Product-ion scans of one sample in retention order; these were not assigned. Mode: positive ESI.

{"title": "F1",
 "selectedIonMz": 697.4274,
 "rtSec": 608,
 "mass_to_charge": [60.0248,170.0579,240.1191,319.2303,321.2493,322.2442,323.2577,341.2063,361.2778,375.2602,376.2620,398.2603,511.2663,552.5448,639.4227,687.3318,693.4990,694.4924,695.4380,695.4950,695.5168,697.4270],
 "intensity": [0.020,0.019,0.022,0.036,0.019,0.021,0.027,0.022,0.019,0.037,0.020,0.021,0.019,0.021,0.034,0.019,0.023,0.031,0.032,0.035,0.052,1.000]}

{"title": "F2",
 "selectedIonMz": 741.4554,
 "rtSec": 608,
 "mass_to_charge": [152.1189,155.0206,188.1541,195.1404,304.2269,319.2317,345.2522,351.1726,352.1714,353.1740,354.1732,359.3040,361.3103,366.2593,375.2567,375.3064,477.2219,679.4334,683.4307,738.5168,739.4995,741.4556],
 "intensity": [0.032,0.037,0.047,0.038,0.033,0.044,0.035,0.088,0.040,0.041,0.036,0.127,0.041,0.050,0.072,0.035,0.035,0.041,0.065,0.038,0.041,1.000]}

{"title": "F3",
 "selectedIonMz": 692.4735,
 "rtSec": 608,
 "mass_to_charge": [103.0420,104.0421,119.0829,123.1229,131.0713,133.0912,140.0707,165.0941,175.1032,207.1239,247.2096,273.2280,291.2380,292.2423,319.2337,335.2601,359.3063,375.2618,391.2515,552.5497,553.5522,692.4697],
 "intensity": [1.000,0.165,0.195,0.170,0.243,0.200,0.192,0.304,0.328,0.205,0.696,0.220,0.474,0.168,0.205,0.252,0.187,0.205,0.469,0.184,0.222,0.213]}

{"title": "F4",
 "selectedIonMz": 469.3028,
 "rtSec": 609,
 "mass_to_charge": [97.1052,98.9874,109.1003,121.1041,135.1179,151.0815,155.0140,156.0250,161.1350,173.0248,184.0820,205.1156,211.0450,216.1185,229.0533,231.1365,308.3283,321.2869,352.1984,373.6560,424.3466,431.2375],
 "intensity": [0.057,0.294,0.086,0.096,0.119,0.063,1.000,0.083,0.091,0.122,0.050,0.053,0.088,0.050,0.183,0.055,0.057,0.062,0.073,0.049,0.053,0.059]}

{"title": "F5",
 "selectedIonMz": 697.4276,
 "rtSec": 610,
 "mass_to_charge": [188.1023,231.0580,236.1284,257.1497,301.1473,319.2317,320.2374,323.2621,324.2667,327.2256,357.2411,371.2203,399.2571,403.2398,405.2566,423.1434,552.5450,553.5339,639.4259,694.4819,695.4922,697.4266],
 "intensity": [0.026,0.027,0.029,0.029,0.025,0.055,0.026,0.064,0.027,0.038,0.025,0.036,0.027,0.028,0.025,0.027,0.029,0.034,0.027,0.037,0.027,1.000]}

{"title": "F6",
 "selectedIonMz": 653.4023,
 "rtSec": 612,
 "mass_to_charge": [258.9143,319.2317,327.2338,336.1863,348.2566,351.1722,351.2577,352.2680,355.1573,355.2734,357.2044,357.2852,371.1860,373.2491,375.2562,376.2566,413.2279,450.2697,461.7515,595.3998,596.4065,653.4016],
 "intensity": [0.022,0.046,0.045,0.025,0.021,0.027,0.140,0.022,0.030,0.021,0.026,0.030,0.021,0.022,0.046,0.022,0.023,0.021,0.023,0.033,0.022,1.000]}

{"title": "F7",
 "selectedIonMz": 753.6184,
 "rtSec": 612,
 "mass_to_charge": [135.1200,147.1194,149.1362,161.1362,163.1513,175.1524,195.1414,219.1804,229.1652,237.1904,263.2072,321.2644,339.2760,340.2788,341.2900,357.2863,358.2898,359.2998,360.3040,375.2956,376.3010,377.3036],
 "intensity": [0.089,0.087,0.078,0.081,0.063,0.074,0.096,0.046,0.044,0.050,0.051,0.068,0.282,0.135,0.054,1.000,0.405,0.276,0.085,0.272,0.114,0.046]}

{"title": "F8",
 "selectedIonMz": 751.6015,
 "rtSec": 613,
 "mass_to_charge": [135.1199,147.1201,149.1346,161.1364,175.1516,195.1413,201.1690,215.1846,219.1766,229.1618,235.1738,247.1732,261.1906,321.2654,339.2751,340.2777,341.2853,357.2863,358.2892,359.2978,375.2972,376.2989],
 "intensity": [0.085,0.047,0.057,0.085,0.064,0.036,0.032,0.035,0.034,0.041,0.038,0.040,0.033,0.054,0.271,0.080,0.031,1.000,0.273,0.095,0.231,0.080]}

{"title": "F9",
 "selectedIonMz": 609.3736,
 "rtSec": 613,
 "mass_to_charge": [200.0668,215.1465,301.1473,307.2274,313.2211,320.2279,327.2373,339.2685,357.2906,358.2866,359.2939,375.3047,413.2240,413.2536,447.2353,469.2533,507.3724,551.3668,552.3709,607.4188,607.4700,609.3729],
 "intensity": [0.024,0.032,0.039,0.029,0.059,0.028,0.068,0.046,0.052,0.046,0.034,0.026,0.025,0.029,0.031,0.027,0.025,0.071,0.042,0.027,0.032,1.000]}

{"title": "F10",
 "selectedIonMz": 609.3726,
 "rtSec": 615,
 "mass_to_charge": [129.0934,151.1168,202.0902,203.0125,227.1344,301.1319,307.2347,313.2222,315.1659,319.2388,331.2335,357.2865,437.3838,447.2197,449.2264,449.2724,523.2653,551.3504,552.3785,607.3972,607.4445,609.3729],
 "intensity": [0.041,0.046,0.045,0.037,0.037,0.062,0.066,0.043,0.045,0.056,0.061,0.070,0.037,0.060,0.040,0.036,0.056,0.055,0.042,0.040,0.068,1.000]}

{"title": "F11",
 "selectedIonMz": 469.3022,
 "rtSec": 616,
 "mass_to_charge": [95.0892,98.9867,104.8933,133.0880,140.0733,142.0293,144.0978,151.0798,155.0138,156.0150,158.1045,173.0267,229.0507,276.2227,302.6824,317.2501,375.1902,429.2109,431.2124,447.2256,448.2266,449.2285],
 "intensity": [0.075,0.516,0.081,0.092,0.181,0.112,0.077,0.077,1.000,0.093,0.072,0.179,0.086,0.082,0.075,0.074,0.080,0.074,0.090,0.130,0.081,0.169]}

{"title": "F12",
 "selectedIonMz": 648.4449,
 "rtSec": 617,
 "mass_to_charge": [103.0401,135.1247,165.0916,175.1034,219.1239,277.1154,291.2368,319.2297,320.2333,321.2382,323.2573,333.1539,335.2673,345.2452,346.2556,351.1633,351.2578,352.2602,365.1703,368.2193,645.4369,648.4523],
 "intensity": [0.056,0.033,0.042,0.035,0.033,0.032,0.057,1.000,0.292,0.073,0.083,0.030,0.031,0.062,0.039,0.040,0.851,0.162,0.039,0.032,0.032,0.038]}

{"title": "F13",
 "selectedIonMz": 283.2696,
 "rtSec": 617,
 "mass_to_charge": [91.0569,93.0734,95.0890,97.0678,97.1044,105.0716,107.0893,108.0931,109.1056,111.0827,121.1047,125.1006,135.1201,139.1141,149.1364,150.1392,153.1313,163.1519,177.1673,191.1829,205.1982,247.2471],
 "intensity": [0.183,0.331,0.365,0.298,0.247,0.146,0.446,0.153,0.290,0.321,0.591,0.147,1.000,0.302,0.499,0.125,0.236,0.623,0.352,0.146,0.165,0.237]}

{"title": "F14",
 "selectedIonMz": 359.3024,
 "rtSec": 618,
 "mass_to_charge": [93.0736,95.0899,105.0740,107.0898,109.1040,119.0890,121.1043,133.1031,135.0481,135.1204,145.1074,147.1206,149.1365,151.1128,161.1360,163.1521,175.1505,189.1679,195.1442,249.1900,339.2274,359.3011],
 "intensity": [0.234,0.365,0.278,0.613,0.694,0.463,0.966,0.516,0.225,1.000,0.254,0.625,0.877,0.233,0.445,0.619,0.496,0.246,0.487,0.427,0.287,0.363]}

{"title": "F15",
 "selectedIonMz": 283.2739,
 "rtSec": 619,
 "mass_to_charge": [91.0575,93.0728,95.0889,97.0683,97.1046,107.0890,109.1048,111.0843,111.1201,121.1047,123.1198,125.1001,135.1203,139.1155,149.1362,153.1311,163.1522,167.1463,177.1678,181.1629,191.1838,247.2473],
 "intensity": [0.119,0.288,0.381,0.288,0.174,0.692,0.321,0.185,0.110,0.697,0.124,0.183,1.000,0.273,0.614,0.193,0.394,0.114,0.174,0.123,0.155,0.152]}

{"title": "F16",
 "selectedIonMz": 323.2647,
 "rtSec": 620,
 "mass_to_charge": [93.0737,97.0685,97.1028,107.0890,109.1068,121.1051,125.0990,135.1205,136.1229,139.1159,149.1357,153.1309,163.1512,164.1540,167.1467,177.1687,181.1650,191.1825,209.1954,247.2469,265.2610,323.2630],
 "intensity": [0.143,0.196,0.202,0.533,0.194,0.489,0.182,0.845,0.179,0.626,0.653,0.240,0.441,0.177,0.241,0.463,0.219,0.316,0.164,1.000,0.331,0.433]}

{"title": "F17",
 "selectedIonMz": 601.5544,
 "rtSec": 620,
 "mass_to_charge": [121.1052,135.1211,139.1160,149.1367,153.1318,163.1527,167.1476,171.1425,177.1685,181.1635,185.1583,191.1843,195.1794,199.1743,209.1952,213.1900,247.2494,248.2516,265.2612,266.2627,283.2727,284.2739],
 "intensity": [0.137,0.263,0.241,0.296,0.279,0.262,0.238,0.159,0.216,0.228,0.173,0.161,0.173,0.164,0.142,0.141,0.956,0.185,1.000,0.299,0.821,0.351]}

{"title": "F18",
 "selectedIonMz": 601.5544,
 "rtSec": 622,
 "mass_to_charge": [121.1051,125.1000,135.1209,139.1160,149.1367,153.1317,163.1527,167.1475,177.1684,181.1635,185.1581,191.1844,195.1793,199.1745,209.1952,213.1900,247.2493,248.2514,265.2610,266.2626,283.2725,284.2740],
 "intensity": [0.148,0.155,0.259,0.258,0.310,0.281,0.272,0.243,0.222,0.217,0.154,0.187,0.194,0.146,0.150,0.137,0.946,0.195,1.000,0.326,0.833,0.304]}

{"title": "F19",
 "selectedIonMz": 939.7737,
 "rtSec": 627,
 "mass_to_charge": [339.2277,340.2311,357.2390,358.2422,375.2502,376.2558,639.5013,640.5038,641.5064],
 "intensity": [0.187,0.042,0.383,0.067,0.130,0.034,1.000,0.390,0.111]}

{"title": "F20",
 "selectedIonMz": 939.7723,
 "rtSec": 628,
 "mass_to_charge": [339.2282,340.2304,357.2397,358.2428,375.2495,376.2537,639.5020,640.5043,641.5059],
 "intensity": [0.185,0.047,0.320,0.058,0.127,0.027,1.000,0.375,0.098]}

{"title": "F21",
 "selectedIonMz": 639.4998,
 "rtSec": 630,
 "mass_to_charge": [282.7230,313.2751,321.2151,322.2203,323.2593,324.2644,335.2577,337.2777,338.2795,339.2267,339.2738,340.2318,341.2190,343.2288,357.2384,358.2396,359.2389,373.2357,375.2499,375.3155,376.2516,639.5023],
 "intensity": [0.043,0.061,0.224,0.118,0.318,0.053,0.039,0.255,0.086,1.000,0.050,0.250,0.121,0.146,0.958,0.220,0.052,0.044,0.343,0.041,0.098,0.256]}

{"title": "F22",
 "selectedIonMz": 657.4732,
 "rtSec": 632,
 "mass_to_charge": [170.9997,185.0147,189.0104,199.0277,213.0447,271.0895,289.1006,299.1221,335.1696,336.1833,337.1878,338.1898,339.1914,340.1895,341.1864,355.1990,356.2010,357.2003,359.2616,360.2645,373.2014,655.4636],
 "intensity": [0.134,0.123,0.100,0.130,0.090,0.212,0.102,0.275,0.106,0.266,0.861,0.188,0.299,0.120,0.160,1.000,0.230,0.185,0.460,0.090,0.186,0.105]}

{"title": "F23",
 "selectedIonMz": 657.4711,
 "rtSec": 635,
 "mass_to_charge": [170.9990,185.0148,215.0620,252.0874,271.0896,299.1207,321.2462,335.1719,336.1814,337.1869,338.1897,339.1877,341.1843,354.1957,355.1984,356.2004,357.1992,358.2079,359.2625,373.1970,375.2051,657.4742],
 "intensity": [0.102,0.135,0.103,0.084,0.102,0.176,0.146,0.085,0.321,0.597,0.160,0.225,0.086,0.096,1.000,0.185,0.152,0.085,0.269,0.123,0.084,0.080]}

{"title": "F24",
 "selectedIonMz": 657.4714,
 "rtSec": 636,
 "mass_to_charge": [185.0154,187.0117,199.0296,215.0611,271.0904,289.1000,299.1208,301.1141,321.2448,336.1812,337.1881,338.1910,339.1860,340.1910,341.1868,354.1962,355.1983,356.2010,357.2006,359.2617,373.1959,655.4660],
 "intensity": [0.152,0.085,0.134,0.106,0.219,0.092,0.257,0.112,0.164,0.352,0.904,0.221,0.366,0.089,0.197,0.112,1.000,0.281,0.224,0.320,0.099,0.098]}

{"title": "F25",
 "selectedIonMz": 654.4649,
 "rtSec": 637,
 "mass_to_charge": [185.0148,189.0114,199.0287,252.0833,266.0992,270.0968,271.0879,299.1220,334.1689,335.1807,336.1823,337.1877,338.1910,339.1912,351.2571,352.2597,354.1982,355.1993,356.2026,357.2020,371.1966,373.2004],
 "intensity": [0.077,0.068,0.066,0.092,0.074,0.078,0.086,0.113,0.094,0.080,0.533,0.775,0.153,0.223,0.344,0.141,0.207,1.000,0.185,0.071,0.077,0.126]}

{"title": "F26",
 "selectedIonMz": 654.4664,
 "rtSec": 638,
 "mass_to_charge": [185.0141,215.0621,238.0679,252.0847,271.0881,299.1208,335.1721,336.1820,337.1871,338.1898,339.1903,351.2574,353.1828,354.1974,355.1997,356.2020,357.2005,370.1956,371.1938,372.2001,373.1978,374.1980],
 "intensity": [0.086,0.077,0.118,0.087,0.106,0.158,0.111,0.419,0.694,0.164,0.239,0.129,0.175,0.184,1.000,0.207,0.115,0.076,0.390,0.104,0.230,0.100]}

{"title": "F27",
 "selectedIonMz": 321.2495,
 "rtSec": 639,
 "mass_to_charge": [97.1050,107.0891,109.1044,121.1041,125.0959,135.1197,139.1135,149.1387,151.1216,153.1299,159.1209,163.1495,165.0934,177.1330,177.1680,181.1706,201.1697,215.1834,247.2434,265.2564,269.2345,321.2460],
 "intensity": [0.053,0.100,0.064,0.114,0.091,0.117,0.103,0.066,0.069,0.047,0.052,0.084,0.047,0.053,0.040,0.058,0.090,0.052,0.064,0.090,0.042,1.000]}

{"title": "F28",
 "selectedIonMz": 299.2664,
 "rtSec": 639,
 "mass_to_charge": [95.0884,105.0727,107.0892,109.1044,119.0881,121.1041,123.1200,133.1035,135.1195,137.1364,141.1308,142.1347,147.1207,161.1361,163.1508,165.1308,169.1630,183.1792,235.2467,245.2322,253.2560,263.2407],
 "intensity": [0.375,0.226,0.333,0.740,0.189,0.132,0.527,0.300,0.198,0.205,1.000,0.127,0.318,0.293,0.154,0.120,0.180,0.150,0.185,0.220,0.272,0.149]}

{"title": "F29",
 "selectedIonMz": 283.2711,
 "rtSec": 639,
 "mass_to_charge": [91.0577,93.0726,95.0886,97.0677,97.1039,105.0737,107.0886,109.1049,111.0836,119.0902,121.1039,123.1199,125.0989,135.1207,139.1147,149.1357,153.1301,163.1513,167.1458,177.1685,191.1836,205.1992],
 "intensity": [0.180,0.337,0.481,0.399,0.253,0.199,1.000,0.515,0.255,0.143,0.763,0.186,0.343,0.927,0.402,0.888,0.317,0.520,0.150,0.338,0.237,0.152]}

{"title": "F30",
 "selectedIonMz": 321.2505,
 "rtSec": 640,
 "mass_to_charge": [91.0568,93.0764,107.0928,113.0609,121.1070,131.0977,135.1198,139.1147,147.1192,159.0348,159.1191,163.1574,173.1346,177.1701,211.1011,218.1212,247.2479,259.2084,269.2321,287.2443,305.2515,321.2473],
 "intensity": [0.078,0.063,0.058,0.039,0.038,0.038,0.038,0.038,0.053,0.038,0.048,0.045,0.043,0.053,0.052,0.040,0.085,0.041,0.053,0.071,0.040,1.000]}

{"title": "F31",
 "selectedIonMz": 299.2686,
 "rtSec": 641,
 "mass_to_charge": [95.0883,105.0733,107.0887,109.1050,119.0887,121.1043,123.1206,133.1048,135.1203,137.1360,141.1308,142.1338,147.1199,161.1361,163.1518,169.1623,175.1514,183.1777,189.1670,235.2465,245.2307,253.2579],
 "intensity": [0.450,0.226,0.343,0.484,0.186,0.131,0.474,0.342,0.132,0.125,1.000,0.164,0.305,0.199,0.135,0.272,0.149,0.129,0.119,0.153,0.257,0.247]}

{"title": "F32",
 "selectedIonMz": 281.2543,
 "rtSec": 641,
 "mass_to_charge": [91.0567,93.0730,95.0890,97.0693,105.0722,107.0884,109.1043,111.0840,119.0893,121.1040,123.1193,133.1048,135.1203,139.1139,141.1314,147.1217,149.0271,149.1355,153.1296,161.1348,163.1520,177.1669],
 "intensity": [0.428,0.345,0.649,0.353,0.541,1.000,0.635,0.332,0.202,0.570,0.648,0.339,0.622,0.265,0.208,0.284,0.210,0.736,0.284,0.209,0.625,0.256]}

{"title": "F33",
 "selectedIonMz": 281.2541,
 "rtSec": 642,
 "mass_to_charge": [91.0572,93.0737,95.0884,97.0678,97.1046,105.0730,107.0887,109.1036,111.0836,119.0893,121.1040,123.1219,133.1044,135.1189,139.1144,141.1284,147.1191,149.0262,149.1360,153.1324,163.1506,177.1677],
 "intensity": [0.302,0.323,0.678,0.295,0.251,0.544,1.000,0.579,0.249,0.235,0.561,0.271,0.590,0.542,0.322,0.323,0.254,0.238,0.453,0.220,0.257,0.308]}

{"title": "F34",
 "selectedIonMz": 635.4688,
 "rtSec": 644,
 "mass_to_charge": [109.1050,245.2332,253.2578,263.2384,281.2536,299.2602,305.2834,321.2448,322.2472,323.2520,336.2248,337.2170,337.2771,338.2218,339.2036,341.2054,355.1166,355.2224,356.2242,373.2342,374.2365,635.4678],
 "intensity": [0.069,0.060,0.071,0.054,0.071,0.355,0.057,0.486,0.104,0.057,0.059,1.000,0.145,0.232,0.062,0.073,0.057,0.928,0.179,0.424,0.092,0.262]}

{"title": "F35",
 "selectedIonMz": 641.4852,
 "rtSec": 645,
 "mass_to_charge": [109.1048,111.1200,121.1034,135.1181,141.1306,147.1175,193.1626,245.2326,253.2565,263.2427,264.2406,281.2545,282.2548,287.2795,299.2647,300.2658,305.2928,321.2452,323.2986,343.2275,344.2300,345.2431],
 "intensity": [0.048,0.057,0.044,0.044,0.085,0.037,0.042,0.044,0.064,0.045,0.040,0.108,0.042,0.051,0.322,0.063,0.045,0.097,0.063,1.000,0.188,0.062]}

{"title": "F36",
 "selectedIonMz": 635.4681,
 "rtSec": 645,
 "mass_to_charge": [121.1051,135.1198,147.1198,263.2444,281.2494,299.2633,321.2451,322.2490,328.2382,335.1985,335.2641,337.2156,338.2215,339.1687,339.2156,355.2213,355.2817,356.2250,357.2300,373.2334,374.2351,635.4659],
 "intensity": [0.085,0.071,0.088,0.096,0.156,0.271,0.608,0.124,0.105,0.091,0.085,0.928,0.282,0.068,0.163,1.000,0.134,0.197,0.137,0.581,0.118,0.364]}

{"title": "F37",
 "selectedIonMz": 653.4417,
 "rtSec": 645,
 "mass_to_charge": [215.0618,217.0588,271.0896,273.0832,284.0971,289.0991,299.1188,351.1640,352.1772,353.1832,354.1875,355.1855,357.1828,370.1948,371.1950,372.1976,373.1955,374.2005,375.1906,391.2074,651.4405,653.4387],
 "intensity": [0.241,0.073,0.248,0.113,0.096,0.107,0.142,0.075,0.187,0.330,0.077,0.274,0.096,0.094,1.000,0.267,0.505,0.159,0.215,0.089,0.101,0.150]}

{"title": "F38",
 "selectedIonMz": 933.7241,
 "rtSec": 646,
 "mass_to_charge": [337.2115,338.2148,355.2220,356.2263,373.2335,374.2370,635.4680,636.4713,637.4745],
 "intensity": [0.097,0.023,0.219,0.039,0.100,0.026,1.000,0.412,0.084]}

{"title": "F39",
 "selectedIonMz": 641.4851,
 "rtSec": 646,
 "mass_to_charge": [133.1043,135.1184,141.1328,147.1176,161.1349,205.2002,245.2307,253.2546,263.2390,281.2511,282.2560,287.2801,299.2638,300.2650,321.2472,323.2977,343.2283,344.2334,345.2354,359.2155,361.2380,621.4688],
 "intensity": [0.034,0.029,0.051,0.035,0.035,0.038,0.053,0.051,0.051,0.101,0.030,0.042,0.280,0.056,0.089,0.054,1.000,0.204,0.055,0.030,0.048,0.044]}

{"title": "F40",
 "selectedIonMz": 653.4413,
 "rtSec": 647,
 "mass_to_charge": [185.0146,215.0617,271.0887,273.0831,284.0957,297.1057,299.1195,352.1783,353.1836,354.1877,355.1848,356.1883,357.1787,370.1960,371.1948,372.1970,373.1960,374.1999,375.1897,391.2043,651.4387,653.4407],
 "intensity": [0.089,0.279,0.256,0.111,0.089,0.097,0.124,0.182,0.387,0.127,0.241,0.076,0.081,0.117,1.000,0.236,0.601,0.173,0.197,0.149,0.136,0.215]}

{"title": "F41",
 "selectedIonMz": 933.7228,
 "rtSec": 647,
 "mass_to_charge": [337.2111,338.2139,355.2224,356.2255,373.2306,635.4685,636.4701,637.4736,638.4763],
 "intensity": [0.102,0.025,0.267,0.045,0.115,1.000,0.487,0.113,0.021]}

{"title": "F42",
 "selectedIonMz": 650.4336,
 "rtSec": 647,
 "mass_to_charge": [185.0136,215.0615,271.0890,289.1012,299.1187,321.2480,334.1656,350.1604,350.2700,351.1686,352.1770,353.1822,354.1868,355.1866,369.1983,370.1974,371.1952,372.1988,373.1940,391.2037,647.4400,650.4363],
 "intensity": [0.059,0.193,0.215,0.082,0.104,0.070,0.094,0.133,0.058,0.060,0.289,0.403,0.103,0.153,0.074,0.207,1.000,0.212,0.372,0.077,0.066,0.087]}

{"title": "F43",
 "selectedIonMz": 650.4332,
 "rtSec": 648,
 "mass_to_charge": [215.0618,257.0723,271.0875,297.1042,299.1208,321.2448,332.1487,334.1647,350.1591,351.1687,352.1775,353.1837,354.1876,355.1854,369.1908,370.1975,371.1945,372.1988,373.1951,374.1968,391.2050,650.4349],
 "intensity": [0.162,0.072,0.165,0.059,0.063,0.116,0.068,0.087,0.163,0.067,0.272,0.386,0.115,0.161,0.122,0.198,1.000,0.242,0.369,0.082,0.081,0.080]}

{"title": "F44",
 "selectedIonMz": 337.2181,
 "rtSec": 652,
 "mass_to_charge": [95.0899,105.0040,133.1032,136.1197,151.1138,159.1505,161.1343,163.1503,165.1328,173.1330,175.1618,179.0758,189.1280,198.1335,201.0542,201.1229,251.0986,253.2584,260.1943,263.2421,277.2801,303.2727],
 "intensity": [1.000,0.610,0.699,0.493,0.582,0.562,0.678,0.795,0.829,0.493,0.493,0.507,0.630,0.473,0.473,0.548,0.658,0.850,0.582,0.486,0.486,0.486]}

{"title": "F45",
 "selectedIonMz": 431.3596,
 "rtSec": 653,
 "mass_to_charge": [95.0868,123.0834,135.0839,151.0786,152.0816,165.0959,175.0791,175.1141,177.0956,191.1103,203.1100,205.1255,217.1256,221.1217,231.1404,293.2875,431.3585],
 "intensity": [0.021,0.034,0.021,1.000,0.107,0.047,0.036,0.033,0.049,0.075,0.041,0.048,0.060,0.107,0.036,0.022,0.053]}

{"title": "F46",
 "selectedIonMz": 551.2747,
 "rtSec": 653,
 "mass_to_charge": [423.2607,424.2671,435.2223,436.2317,450.2505,451.2561,452.2564,463.2244,480.2696,495.2845,496.2897,497.2888,507.2396,508.2544,522.2710,523.2783,524.2825,525.2869,535.2423,536.2498,537.2504,551.2748],
 "intensity": [0.045,0.024,0.036,0.030,0.033,0.085,0.034,0.021,0.022,0.138,0.042,0.035,0.030,0.047,0.037,0.361,0.185,0.045,0.026,0.052,0.038,1.000]}

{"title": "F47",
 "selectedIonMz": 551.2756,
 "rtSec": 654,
 "mass_to_charge": [355.2201,408.2377,409.2480,423.2656,436.2354,451.2556,452.2646,464.2351,477.2378,478.2428,495.2845,496.2903,505.2755,508.2553,509.2674,522.2698,523.2791,524.2821,525.2905,536.2488,537.2548,551.2747],
 "intensity": [0.029,0.029,0.030,0.058,0.055,0.076,0.031,0.047,0.045,0.026,0.189,0.042,0.026,0.069,0.026,0.027,0.424,0.212,0.039,0.077,0.031,1.000]}

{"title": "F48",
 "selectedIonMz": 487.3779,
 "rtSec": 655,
 "mass_to_charge": [95.0859,95.1123,97.1084,109.1034,130.0980,135.8741,139.1092,141.1318,145.1014,190.0616,207.1712,207.2055,208.0734,305.2531,321.2616,337.2108,338.2203,355.2188,356.2265,373.2319,484.3697,485.3677],
 "intensity": [0.116,0.112,0.142,0.133,0.147,0.125,0.130,0.132,0.128,0.132,0.119,0.125,0.130,0.154,0.118,0.372,0.180,1.000,0.206,0.261,0.232,0.523]}

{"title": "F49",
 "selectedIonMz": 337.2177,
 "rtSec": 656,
 "mass_to_charge": [95.0896,97.9892,107.0916,117.0910,123.0807,137.1002,140.0861,147.0466,151.0465,153.0590,159.0479,161.1367,177.1406,203.0366,204.0444,227.1161,263.2377,271.1678,277.1050,280.2746,292.1918,309.2163],
 "intensity": [0.242,0.112,0.149,0.114,0.130,0.116,0.116,0.116,0.125,0.114,0.213,0.233,0.138,1.000,0.156,0.160,0.180,0.127,0.132,0.117,0.132,0.183]}

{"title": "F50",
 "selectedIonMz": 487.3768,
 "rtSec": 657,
 "mass_to_charge": [119.0912,141.1287,147.1221,152.0719,164.1189,172.0401,195.1151,197.0635,206.1425,244.0431,257.1861,321.2469,325.7032,337.2108,355.2214,373.2326,374.2430,455.4290,484.3534,485.3220,485.3680,487.3723],
 "intensity": [0.132,0.106,0.132,0.102,0.115,0.106,0.144,0.108,0.108,0.103,0.109,0.147,0.108,0.391,0.723,0.370,0.120,0.103,0.261,0.115,0.403,1.000]}

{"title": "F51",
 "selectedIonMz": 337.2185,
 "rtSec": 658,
 "mass_to_charge": [62.0385,105.0733,107.0950,109.0664,125.0333,131.0512,139.1255,149.1009,159.1181,160.1075,161.1379,163.1526,169.1686,180.0520,191.1812,203.0350,204.0386,209.1278,232.0979,235.2672,263.2398,275.2254],
 "intensity": [0.333,0.627,0.373,0.343,0.338,0.515,0.373,0.343,0.471,0.378,0.642,1.000,0.338,0.353,0.333,0.652,0.667,0.358,0.338,0.422,0.510,0.397]}

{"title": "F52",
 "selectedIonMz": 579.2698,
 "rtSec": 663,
 "mass_to_charge": [433.2195,434.2152,447.2209,462.2449,489.2751,506.2382,507.2415,507.2907,518.2748,535.2786,535.3599,536.2811,536.3591,537.2925,538.2949,579.2650],
 "intensity": [0.025,0.062,0.045,0.028,0.039,0.046,0.020,0.027,0.037,1.000,0.038,0.440,0.022,0.329,0.060,0.038]}

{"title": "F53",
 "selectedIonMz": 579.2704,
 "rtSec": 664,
 "mass_to_charge": [434.2190,447.2249,462.2506,463.2730,489.2728,490.2721,506.2410,507.2401,507.2844,508.2525,517.2695,520.2601,535.2788,536.2821,537.2932,538.2926],
 "intensity": [0.029,0.028,0.024,0.020,0.031,0.032,0.063,0.021,0.030,0.047,0.030,0.030,1.000,0.490,0.577,0.124]}

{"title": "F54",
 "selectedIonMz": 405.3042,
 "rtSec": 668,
 "mass_to_charge": [95.0918,105.0727,113.0027,117.1467,123.0837,129.0248,131.9612,139.0081,147.1218,151.0782,152.0811,161.1011,169.0294,174.0945,175.1232,177.0939,185.0854,189.1324,191.1088,192.1109,205.1223,215.0172],
 "intensity": [0.022,0.034,0.036,0.022,0.071,0.032,0.021,0.038,0.025,1.000,0.144,0.025,0.036,0.022,0.020,0.067,0.032,0.029,0.189,0.061,0.055,0.021]}

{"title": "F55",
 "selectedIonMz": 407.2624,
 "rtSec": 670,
 "mass_to_charge": [95.0895,119.0888,121.0994,123.0808,127.0751,133.0641,137.0700,151.0780,152.0820,161.1376,168.1203,169.0281,177.0980,179.1127,179.1487,191.1105,198.1361,302.9924,362.2803,369.2562,387.2998,405.3387],
 "intensity": [0.040,0.038,0.035,0.096,0.035,0.037,0.042,1.000,0.143,0.056,0.037,0.158,0.051,0.040,0.059,0.148,0.037,0.035,0.035,0.037,0.045,0.035]}

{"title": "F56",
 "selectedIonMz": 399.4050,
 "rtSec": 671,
 "mass_to_charge": [95.0885,109.1040,111.1187,121.1059,123.1210,135.1197,137.1335,151.1524,163.1550,165.1668,175.1496,177.1751,191.1790,216.0560,250.2610,253.1377,271.0854,322.7746,343.2241,352.1703,355.2073,399.4037],
 "intensity": [0.903,0.665,0.422,0.741,0.339,0.786,0.494,0.360,0.975,0.410,0.351,0.364,0.665,0.322,0.314,1.000,0.356,0.343,0.573,0.510,0.322,0.514]}

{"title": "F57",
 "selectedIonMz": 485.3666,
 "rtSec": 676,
 "mass_to_charge": [135.1172,140.0906,143.0968,151.1122,158.0839,165.0916,169.0327,201.1638,255.1780,271.1313,285.1812,303.1965,315.2799,320.2654,321.2810,338.3464,387.3016,436.1070,483.3418,483.3812,483.4205,485.3671],
 "intensity": [0.038,0.041,0.043,0.037,0.042,0.052,0.040,0.041,0.038,0.039,0.059,0.087,0.037,0.066,0.077,0.074,0.039,0.046,0.059,0.042,0.040,1.000]}

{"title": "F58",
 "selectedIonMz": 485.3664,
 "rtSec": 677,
 "mass_to_charge": [98.9851,106.0768,123.0450,140.1351,151.0143,153.0633,160.0894,161.1425,165.0926,177.1322,191.1053,195.0701,223.1102,285.2535,315.2408,321.2874,383.0179,409.2323,482.3752,483.3608,483.3909,485.3662],
 "intensity": [0.036,0.041,0.045,0.033,0.033,0.038,0.035,0.049,0.042,0.033,0.033,0.046,0.036,0.033,0.040,0.037,0.035,0.034,0.041,0.040,0.044,1.000]}

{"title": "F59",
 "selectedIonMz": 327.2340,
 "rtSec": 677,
 "mass_to_charge": [109.1014,146.1060,148.9864,149.1320,153.0264,156.9835,159.0148,175.0014,175.0773,199.8744,203.0031,223.0627,229.0698,229.1450,257.1562,284.1412,285.1802,286.1909,303.1900,308.2741,325.2172,327.2339],
 "intensity": [0.089,0.100,0.098,0.085,0.101,0.100,0.089,0.105,0.095,0.098,0.085,0.095,0.113,0.095,0.090,0.135,0.248,0.095,0.155,0.113,0.161,1.000]}

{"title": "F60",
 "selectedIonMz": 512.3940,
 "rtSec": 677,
 "mass_to_charge": [99.0029,109.1020,112.8474,132.8897,133.1019,135.1170,142.0294,147.1183,149.1359,150.1452,155.0096,157.1056,159.1184,161.1376,162.1329,175.1514,215.1826,261.1951,321.2834,341.3098,369.3554,414.4206],
 "intensity": [0.071,0.081,0.068,0.063,0.072,0.081,1.000,0.064,0.073,0.066,0.102,0.080,0.073,0.151,0.072,0.140,0.072,0.065,0.079,0.195,0.307,0.064]}

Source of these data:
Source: Homo sapiens
MS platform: maXis
Study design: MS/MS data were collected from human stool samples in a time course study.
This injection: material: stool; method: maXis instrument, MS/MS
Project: Human Stool Study from Human Stool
